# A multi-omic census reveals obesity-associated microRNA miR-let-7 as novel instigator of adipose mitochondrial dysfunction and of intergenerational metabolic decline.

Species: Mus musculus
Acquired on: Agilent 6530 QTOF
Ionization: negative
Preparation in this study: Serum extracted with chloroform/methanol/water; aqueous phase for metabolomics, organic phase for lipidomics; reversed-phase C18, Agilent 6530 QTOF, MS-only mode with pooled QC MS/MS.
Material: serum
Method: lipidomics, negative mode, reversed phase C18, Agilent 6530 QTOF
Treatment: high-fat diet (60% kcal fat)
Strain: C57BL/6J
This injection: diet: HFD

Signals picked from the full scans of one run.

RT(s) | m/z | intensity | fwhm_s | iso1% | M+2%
481 | 527.695 | 1.1e3 | 6 | - | -
481 | 430.157 | 1.1e3 | 10 | - | -
482 | 179.063 | 1.4e3 | 27 | - | -
482 | 101.022 | 1.4e3 | 8 | - | -
482 | 660.591 | 2.4e3 | 6 | - | -
482 | 359.002 | 1.9e3 | 40 | - | -
482 | 668.629 | 1.1e3 | 4 | - | -
482 | 423.143 | 1.1e3 | 4 | - | -
483 | 722.665 | 2.3e3 | 11 | - | -
483 | 155.005 | 2.2e3 | 14 | - | -
483 | 485.007 | 1.2e3 | 7 | - | -
483 | 737.622 | 1.7e3 | 6 | - | -
483 | 307.030 | 1.1e3 | 4 | - | -
483 | 441.006 | 1.1e3 | 4 | - | -
484 | 59.080 | 3.4e3 | 4 | - | -
484 | 659.595 | 2.4e3 | 8 | - | -
484 | 622.615 | 1.5e3 | 5 | 51 | -
484 | 397.231 | 1.1e3 | 16 | - | -
484 | 151.003 | 1.5e3 | 31 | - | -
485 | 697.643 | 2.3e3 | 4 | - | -
485 | 321.004 | 1.7e3 | 3 | - | -
485 | 470.036 | 1.5e3 | 51 | - | -
485 | 337.236 | 1.5e3 | 4 | - | -
485 | 288.021 | 1.3e3 | 3 | - | -
485 | 223.144 | 2.1e3 | 5 | - | -
486 | 441.002 | 1.2e3 | 5 | - | -
486 | 664.626 | 2.7e3 | 7 | 43 | -
486 | 297.088 | 1.4e3 | 22 | - | -
487 | 786.677 | 2.1e3 | 9 | 61 | 33
487 | 686.611 | 1.9e3 | 11 | - | -
487 | 382.017 | 1.8e3 | 38 | - | -
487 | 757.674 | 1.7e3 | 9 | - | -
487 | 711.631 | 1.7e3 | 10 | - | -
487 | 282.258 | 1.4e3 | 3 | - | -
487 | 732.634 | 1.1e3 | 9 | - | -
488 | 826.626 | 2.8e3 | 7 | 70 | 33
488 | 311.173 | 1.3e3 | 17 | - | -
488 | 511.353 | 1.3e3 | 41 | - | -
488 | 738.660 | 1.2e3 | 8 | 47 | -
488 | 756.672 | 3.2e3 | 8 | - | -
488 | 806.651 | 1.7e3 | 8 | 54 | -
488 | 669.007 | 1.6e3 | 44 | - | -
488 | 587.006 | 1.3e3 | 67 | - | -
488 | 726.956 | 1.2e3 | 3 | - | -
489 | 762.624 | 2.2e3 | 7 | 39 | -
490 | 724.650 | 3.5e3 | 7 | 60 | -
490 | 692.653 | 1.6e3 | 7 | 53 | -
490 | 269.094 | 1.6e3 | 14 | - | -
490 | 305.217 | 2.1e3 | 4 | - | -
490 | 101.006 | 1.9e3 | 6 | - | -
491 | 489.287 | 1.6e3 | 40 | 37 | -
492 | 635.619 | 2.8e3 | 7 | - | -
492 | 447.029 | 1.1e3 | 4 | - | -
492 | 217.126 | 2.4e3 | 10 | - | -
492 | 288.022 | 1.2e3 | 3 | - | -
493 | 359.004 | 1.8e3 | 8 | - | -
493 | 487.307 | 1.3e3 | 33 | - | -
493 | 720.647 | 1.3e3 | 5 | - | -
493 | 283.037 | 2.3e3 | 15 | - | -
493 | 159.079 | 1.5e3 | 3 | - | -
493 | 203.031 | 1.4e3 | 16 | - | -
494 | 990.786 | 1.9e3 | 9 | - | -
494 | 195.092 | 1.2e3 | 5 | - | -
494 | 240.103 | 1.1e3 | 5 | - | -
494 | 269.091 | 1.6e3 | 9 | - | -
494 | 160.064 | 1.2e3 | 30 | - | -
494 | 523.005 | 1.2e3 | 17 | - | -
494 | 325.188 | 1.1e3 | 35 | - | -
495 | 421.160 | 1.8e3 | 24 | - | -
495 | 280.983 | 1.6e3 | 73 | - | -
495 | 720.651 | 1.2e3 | 8 | 62 | -
495 | 397.229 | 1.2e3 | 57 | - | -
495 | 240.983 | 1.1e3 | 5 | - | -
495 | 225.017 | 1.3e3 | 7 | - | -
495 | 430.160 | 1.2e3 | 22 | - | -
495 | 401.140 | 1.2e3 | 26 | - | -
495 | 403.123 | 1.2e3 | 35 | - | -
495 | 520.967 | 1.1e3 | 9 | - | -
496 | 223.142 | 2.3e3 | 3 | - | -
496 | 423.138 | 1.3e3 | 11 | - | -
497 | 1014.788 | 2.8e3 | 16 | 67 | -
497 | 1038.790 | 1.7e3 | 7 | 85 | -
497 | 179.059 | 1.3e3 | 3 | - | -
497 | 146.974 | 1.1e3 | 13 | - | -
498 | 155.005 | 2.4e3 | 6 | - | -
498 | 421.163 | 1.8e3 | 24 | - | -
498 | 680.643 | 1.7e3 | 2 | - | -
498 | 159.082 | 1.6e3 | 2 | - | -
499 | 417.036 | 1.5e3 | 4 | - | -
499 | 337.234 | 1.4e3 | 16 | - | -
499 | 367.002 | 1.3e3 | 3 | - | -
499 | 101.007 | 2.2e3 | 4 | - | -
499 | 225.021 | 1.5e3 | 6 | - | -
499 | 203.032 | 1.5e3 | 14 | - | -
499 | 365.034 | 1.5e3 | 41 | - | -
499 | 485.011 | 1.3e3 | 13 | - | -
499 | 179.063 | 1.2e3 | 8 | - | -
500 | 736.682 | 3.2e3 | 9 | - | -
500 | 482.157 | 1.2e3 | 6 | - | -
500 | 523.011 | 1.1e3 | 7 | - | -
500 | 477.471 | 3.0e3 | 8 | 40 | -
500 | 139.011 | 1.1e3 | 5 | - | -
501 | 113.075 | 2.7e3 | 6 | - | -
501 | 423.144 | 1.2e3 | 10 | - | -
501 | 203.105 | 1.1e3 | 12 | - | -
501 | 269.095 | 1.6e3 | 5 | - | -
501 | 130.948 | 1.5e3 | 96 | - | -
502 | 291.203 | 2.0e3 | 31 | - | -
502 | 737.686 | 1.9e3 | 10 | - | -
502 | 824.661 | 1.6e3 | 9 | - | -
502 | 673.610 | 1.3e3 | 10 | - | -
502 | 873.028 | 1.2e3 | 14 | - | -
502 | 59.080 | 3.4e3 | 3 | - | -
502 | 699.632 | 1.6e3 | 7 | 57 | -
502 | 712.660 | 1.5e3 | 5 | - | -
503 | 454.119 | 1.5e3 | 3 | - | -
503 | 672.608 | 2.5e3 | 7 | - | -
503 | 202.035 | 1.5e3 | 39 | - | -
503 | 441.008 | 1.3e3 | 5 | - | -
503 | 783.024 | 1.1e3 | 15 | - | -
503 | 690.995 | 1.1e3 | 23 | - | -
504 | 680.653 | 3.3e3 | 10 | - | -
504 | 750.625 | 2.2e3 | 6 | 56 | -
504 | 240.983 | 1.2e3 | 8 | - | -
504 | 746.644 | 1.2e3 | 12 | - | -
504 | 795.655 | 1.2e3 | 9 | - | -
504 | 741.680 | 2.5e3 | 10 | 41 | -
504 | 716.634 | 1.9e3 | 12 | - | -
505 | 285.005 | 1.1e3 | 2 | - | -
505 | 743.654 | 1.1e3 | 10 | - | -
505 | 227.204 | 1.1e3 | 5 | - | -
505 | 217.126 | 2.5e3 | 16 | - | -
505 | 794.651 | 2.2e3 | 11 | - | -
505 | 155.010 | 2.0e3 | 5 | - | -
505 | 681.652 | 1.5e3 | 11 | - | -
505 | 367.003 | 1.4e3 | 21 | - | -
506 | 305.219 | 2.3e3 | 20 | - | -
506 | 766.691 | 1.4e3 | 11 | - | -
506 | 182.994 | 1.1e3 | 19 | - | -
506 | 101.006 | 2.2e3 | 5 | - | -
506 | 269.092 | 1.6e3 | 7 | - | -
506 | 983.008 | 1.4e3 | 84 | - | -
506 | 288.028 | 1.4e3 | 7 | - | -
506 | 240.102 | 1.2e3 | 7 | - | -
506 | 684.980 | 1.1e3 | 77 | - | -
507 | 321.007 | 1.8e3 | 21 | - | -
507 | 277.189 | 1.5e3 | 6 | - | -
507 | 678.641 | 1.4e3 | 10 | - | -
507 | 485.014 | 1.2e3 | 5 | - | -
508 | 253.035 | 1.7e3 | 12 | - | -
509 | 134.050 | 1.3e3 | 46 | - | -
509 | 239.001 | 1.2e3 | 10 | - | -
510 | 202.990 | 1.2e3 | 24 | - | -
510 | 219.009 | 1.7e3 | 34 | - | -
510 | 195.091 | 1.1e3 | 4 | - | -
510 | 192.963 | 1.1e3 | 16 | - | -
511 | 101.003 | 1.7e3 | 2 | - | -
511 | 529.647 | 1.1e3 | 8 | - | -
512 | 174.006 | 1.9e3 | 63 | - | -
512 | 710.024 | 1.3e3 | 36 | - | -
513 | 321.008 | 1.8e3 | 6 | - | -
513 | 240.983 | 1.1e3 | 5 | - | -
513 | 227.205 | 1.1e3 | 38 | - | -
514 | 269.095 | 1.6e3 | 5 | - | -
514 | 303.008 | 1.1e3 | 3 | - | -
514 | 240.101 | 1.2e3 | 15 | - | -
514 | 423.140 | 1.2e3 | 6 | - | -
515 | 284.271 | 1.2e3 | 8 | - | -
515 | 159.114 | 1.2e3 | 5 | - | -
516 | 482.154 | 1.4e3 | 26 | - | -
516 | 155.009 | 2.7e3 | 16 | - | -
516 | 280.984 | 2.3e3 | 28 | - | -
516 | 101.003 | 1.9e3 | 3 | - | -
517 | 359.004 | 1.8e3 | 5 | - | -
517 | 181.072 | 1.3e3 | 7 | - | -
517 | 203.032 | 1.5e3 | 11 | - | -
518 | 1040.807 | 2.4e3 | 8 | 80 | -
518 | 192.964 | 1.4e3 | 10 | - | -
518 | 359.001 | 2.2e3 | 28 | - | -
518 | 311.173 | 1.2e3 | 19 | - | -
519 | 489.285 | 1.4e3 | 20 | - | -
519 | 401.137 | 1.2e3 | 3 | - | -
519 | 375.182 | 1.1e3 | 10 | - | -
520 | 113.075 | 2.7e3 | 12 | - | -
520 | 223.144 | 2.5e3 | 8 | - | -
520 | 283.036 | 2.5e3 | 28 | - | -
520 | 291.205 | 1.4e3 | 4 | - | -
520 | 337.236 | 1.4e3 | 4 | - | -
520 | 764.640 | 2.6e3 | 6 | 51 | -
520 | 1016.808 | 2.2e3 | 8 | 64 | -
520 | 305.221 | 1.9e3 | 6 | - | -
520 | 713.648 | 1.7e3 | 8 | 51 | -
520 | 567.014 | 1.5e3 | 39 | - | -
520 | 301.012 | 1.2e3 | 34 | - | -
521 | 649.015 | 1.2e3 | 7 | - | -
521 | 520.972 | 1.1e3 | 5 | - | -
521 | 808.665 | 2.0e3 | 10 | - | -
521 | 688.623 | 1.3e3 | 8 | - | -
521 | 198.979 | 1.1e3 | 27 | - | -
522 | 730.647 | 1.8e3 | 8 | 56 | 61
522 | 687.626 | 1.7e3 | 7 | - | -
522 | 1042.821 | 1.6e3 | 12 | - | -
522 | 430.160 | 1.1e3 | 18 | - | -
522 | 491.484 | 1.1e3 | 7 | - | -
522 | 694.669 | 3.3e3 | 8 | 45 | -
522 | 279.238 | 2.2e3 | 4 | - | -
522 | 692.657 | 1.9e3 | 12 | 62 | -
522 | 202.033 | 1.3e3 | 11 | - | -
522 | 423.136 | 1.2e3 | 8 | - | -
523 | 1018.820 | 1.4e3 | 13 | 65 | -
523 | 217.126 | 2.5e3 | 4 | - | -
523 | 240.982 | 1.3e3 | 7 | - | -
523 | 809.668 | 1.1e3 | 8 | - | -
524 | 757.669 | 1.3e3 | 10 | - | -
524 | 403.122 | 1.3e3 | 10 | - | -
524 | 284.271 | 1.2e3 | 34 | - | -
524 | 288.021 | 1.3e3 | 4 | - | -
524 | 98.945 | 1.2e3 | 3 | - | -
525 | 241.220 | 1.1e3 | 24 | - | -
525 | 560.991 | 1.1e3 | 7 | - | -
526 | 225.020 | 1.9e3 | 10 | - | -
526 | 780.707 | 1.8e3 | 11 | - | -
526 | 523.006 | 1.3e3 | 12 | - | -
526 | 240.980 | 1.3e3 | 3 | - | -
526 | 487.308 | 1.2e3 | 16 | - | -
526 | 321.005 | 2.1e3 | 34 | - | -
526 | 182.998 | 1.1e3 | 3 | - | -
527 | 722.668 | 3.2e3 | 12 | 58 | -
527 | 197.053 | 2.3e3 | 60 | - | -
527 | 219.011 | 1.5e3 | 8 | - | -
527 | 383.175 | 1.3e3 | 25 | - | -
527 | 283.037 | 2.4e3 | 7 | - | -
527 | 197.967 | 1.7e3 | 46 | - | -
528 | 649.008 | 1.2e3 | 3 | - | -
528 | 698.624 | 1.1e3 | 13 | - | -
528 | 687.006 | 1.1e3 | 20 | - | -
528 | 335.038 | 1.8e3 | 57 | - | -
529 | 101.007 | 2.2e3 | 15 | - | -
529 | 403.118 | 1.5e3 | 8 | - | -
529 | 389.031 | 1.1e3 | 7 | - | -
529 | 113.075 | 2.5e3 | 5 | - | -
530 | 359.001 | 2.2e3 | 13 | - | -
531 | 221.002 | 2.0e3 | 54 | - | -
531 | 155.033 | 1.4e3 | 13 | - | -
531 | 642.996 | 1.2e3 | 33 | - | -
531 | 602.978 | 1.1e3 | 24 | - | -
531 | 219.008 | 1.7e3 | 7 | - | -
531 | 367.005 | 1.5e3 | 6 | - | -
531 | 288.017 | 1.3e3 | 6 | - | -
532 | 217.126 | 2.8e3 | 12 | - | -
532 | 101.002 | 1.8e3 | 3 | - | -
532 | 225.023 | 1.7e3 | 11 | - | -
532 | 403.128 | 1.4e3 | 5 | - | -
532 | 299.147 | 1.3e3 | 12 | - | -
532 | 375.182 | 1.2e3 | 9 | - | -
533 | 223.144 | 2.5e3 | 3 | - | -
533 | 307.031 | 1.5e3 | 13 | - | -
533 | 423.140 | 1.3e3 | 22 | - | -
533 | 269.092 | 2.1e3 | 37 | - | -
533 | 319.231 | 1.2e3 | 4 | - | -
534 | 340.128 | 1.4e3 | 84 | - | -
534 | 202.034 | 1.3e3 | 16 | - | -
534 | 301.012 | 1.1e3 | 8 | - | -
534 | 337.231 | 1.3e3 | 32 | - | -
534 | 182.993 | 1.2e3 | 18 | - | -
535 | 155.005 | 2.3e3 | 14 | - | -
535 | 195.090 | 1.3e3 | 3 | - | -
535 | 401.138 | 1.2e3 | 12 | - | -
535 | 269.251 | 1.1e3 | 5 | - | -
535 | 159.113 | 1.1e3 | 3 | - | -
535 | 307.028 | 1.2e3 | 13 | - | -
535 | 725.685 | 1.1e3 | 12 | - | -
536 | 522.999 | 1.3e3 | 6 | - | -
536 | 852.696 | 1.2e3 | 8 | 67 | -
536 | 774.676 | 1.2e3 | 9 | - | -
537 | 466.312 | 1.1e3 | 32 | - | -
537 | 291.202 | 1.8e3 | 20 | - | -
537 | 297.087 | 1.6e3 | 40 | - | -
538 | 269.244 | 1.5e3 | 9 | - | -
538 | 499.173 | 1.4e3 | 14 | - | -
538 | 277.188 | 1.8e3 | 37 | - | -
538 | 160.062 | 1.1e3 | 19 | - | -
539 | 155.008 | 2.3e3 | 5 | - | -
539 | 421.160 | 1.8e3 | 40 | - | -
539 | 708.677 | 1.5e3 | 18 | 57 | -
539 | 768.708 | 1.4e3 | 11 | 62 | -
539 | 489.281 | 1.4e3 | 4 | - | -
540 | 520.963 | 1.2e3 | 10 | - | -
540 | 212.104 | 1.1e3 | 8 | - | -
541 | 505.003 | 1.6e3 | 82 | - | -
541 | 202.990 | 1.2e3 | 28 | - | -
541 | 587.502 | 1.1e3 | 7 | - | -
541 | 253.036 | 1.7e3 | 35 | - | -
541 | 506.504 | 1.5e3 | 7 | - | -
541 | 146.975 | 1.1e3 | 17 | - | -
542 | 155.004 | 2.5e3 | 18 | - | -
542 | 179.061 | 1.7e3 | 56 | - | -
542 | 98.943 | 1.2e3 | 19 | - | -
542 | 203.105 | 1.1e3 | 28 | - | -
542 | 531.003 | 1.9e3 | 66 | - | -
542 | 151.003 | 1.4e3 | 55 | - | -
543 | 337.235 | 1.3e3 | 7 | - | -
543 | 240.983 | 1.6e3 | 21 | - | -
543 | 311.170 | 1.2e3 | 15 | - | -
544 | 736.682 | 1.9e3 | 9 | 57 | -
544 | 367.000 | 1.5e3 | 17 | - | -
544 | 447.027 | 1.5e3 | 4 | - | -
544 | 219.009 | 1.4e3 | 4 | - | -
544 | 288.016 | 1.4e3 | 8 | - | -
544 | 731.009 | 1.2e3 | 21 | - | -
544 | 113.075 | 2.6e3 | 7 | - | -
544 | 482.153 | 1.5e3 | 44 | - | -
544 | 301.010 | 1.2e3 | 8 | - | -
545 | 221.001 | 1.8e3 | 4 | - | -
545 | 375.182 | 1.2e3 | 37 | - | -
545 | 225.018 | 1.5e3 | 2 | - | -
545 | 489.285 | 1.4e3 | 13 | - | -
545 | 297.090 | 1.4e3 | 5 | - | -
545 | 520.971 | 1.2e3 | 20 | - | -
546 | 239.002 | 1.5e3 | 35 | - | -
546 | 128.038 | 1.1e3 | 25 | - | -
546 | 353.207 | 1.6e3 | 125 | - | -
546 | 198.978 | 1.3e3 | 24 | - | -
546 | 195.087 | 1.3e3 | 12 | - | -
546 | 352.216 | 1.2e3 | 44 | - | -
547 | 523.007 | 1.4e3 | 21 | - | -
547 | 192.963 | 1.4e3 | 58 | - | -
547 | 364.980 | 1.3e3 | 22 | - | -
547 | 146.974 | 1.2e3 | 10 | - | -
548 | 277.190 | 1.6e3 | 4 | - | -
548 | 130.948 | 1.4e3 | 21 | - | -
548 | 223.145 | 2.7e3 | 8 | - | -
548 | 221.003 | 1.6e3 | 16 | - | -
548 | 311.176 | 1.3e3 | 7 | - | -
548 | 602.974 | 1.3e3 | 5 | - | -
549 | 449.004 | 2.4e3 | 205 | - | -
549 | 447.035 | 1.8e3 | 58 | - | -
549 | 777.008 | 1.4e3 | 64 | - | -
549 | 367.006 | 1.2e3 | 8 | - | -
550 | 288.022 | 1.5e3 | 3 | - | -
550 | 520.975 | 1.4e3 | 7 | - | -
550 | 401.140 | 1.2e3 | 28 | - | -
550 | 441.249 | 1.1e3 | 4 | - | -
551 | 159.113 | 1.2e3 | 3 | - | -
552 | 752.712 | 2.5e3 | 8 | 58 | 31
552 | 499.176 | 1.2e3 | 6 | - | -
552 | 159.117 | 1.2e3 | 3 | - | -
553 | 602.981 | 1.1e3 | 18 | - | -
553 | 181.074 | 1.4e3 | 29 | - | -
553 | 337.235 | 1.3e3 | 11 | - | -
553 | 720.687 | 1.3e3 | 8 | 57 | -
554 | 782.723 | 3.5e3 | 7 | 47 | -
554 | 305.218 | 2.7e3 | 68 | - | -
554 | 722.702 | 2.1e3 | 11 | 63 | -
554 | 836.698 | 1.6e3 | 10 | - | -
554 | 305.222 | 2.2e3 | 11 | - | -
555 | 155.009 | 2.5e3 | 6 | - | -
555 | 311.170 | 1.4e3 | 7 | - | -
555 | 758.678 | 1.3e3 | 8 | - | -
555 | 195.086 | 1.2e3 | 5 | - | -
555 | 197.054 | 2.4e3 | 19 | - | -
555 | 159.080 | 1.8e3 | 9 | - | -
555 | 739.701 | 1.4e3 | 9 | - | -
555 | 389.028 | 1.4e3 | 25 | - | -
555 | 478.992 | 1.3e3 | 32 | - | -
556 | 269.095 | 2.0e3 | 6 | - | -
556 | 309.177 | 1.8e3 | 9 | - | -
556 | 808.737 | 1.7e3 | 9 | 63 | -
556 | 430.159 | 1.1e3 | 73 | - | -
557 | 744.996 | 1.5e3 | 32 | - | -
557 | 101.003 | 2.0e3 | 8 | - | -
557 | 499.171 | 1.3e3 | 8 | - | -
557 | 489.289 | 1.2e3 | 9 | - | -
558 | 217.126 | 2.5e3 | 15 | - | -
558 | 340.130 | 1.5e3 | 5 | - | -
558 | 325.186 | 1.1e3 | 26 | - | -
559 | 438.970 | 1.6e3 | 15 | - | -
559 | 130.948 | 1.4e3 | 57 | - | -
559 | 403.121 | 1.2e3 | 41 | - | -
559 | 311.174 | 1.1e3 | 3 | - | -
559 | 203.034 | 1.4e3 | 6 | - | -
559 | 352.213 | 1.3e3 | 8 | - | -
560 | 283.035 | 2.8e3 | 35 | - | -
560 | 181.074 | 1.4e3 | 16 | - | -
560 | 226.000 | 1.3e3 | 41 | - | -
560 | 731.014 | 1.2e3 | 27 | - | -
561 | 113.074 | 2.7e3 | 10 | - | -
561 | 269.245 | 1.1e3 | 3 | - | -
562 | 454.122 | 1.6e3 | 75 | - | -
562 | 101.007 | 2.3e3 | 22 | - | -
562 | 365.035 | 1.8e3 | 42 | - | -
562 | 253.037 | 1.7e3 | 9 | - | -
562 | 240.983 | 1.6e3 | 37 | - | -
562 | 499.039 | 1.2e3 | 23 | - | -
562 | 381.229 | 1.1e3 | 19 | - | -
563 | 446.209 | 1.8e3 | 4 | - | -
563 | 367.009 | 1.3e3 | 10 | - | -
563 | 983.004 | 2.3e3 | 47 | - | -
563 | 113.992 | 2.0e3 | 291 | - | -
563 | 965.997 | 1.7e3 | 22 | - | -
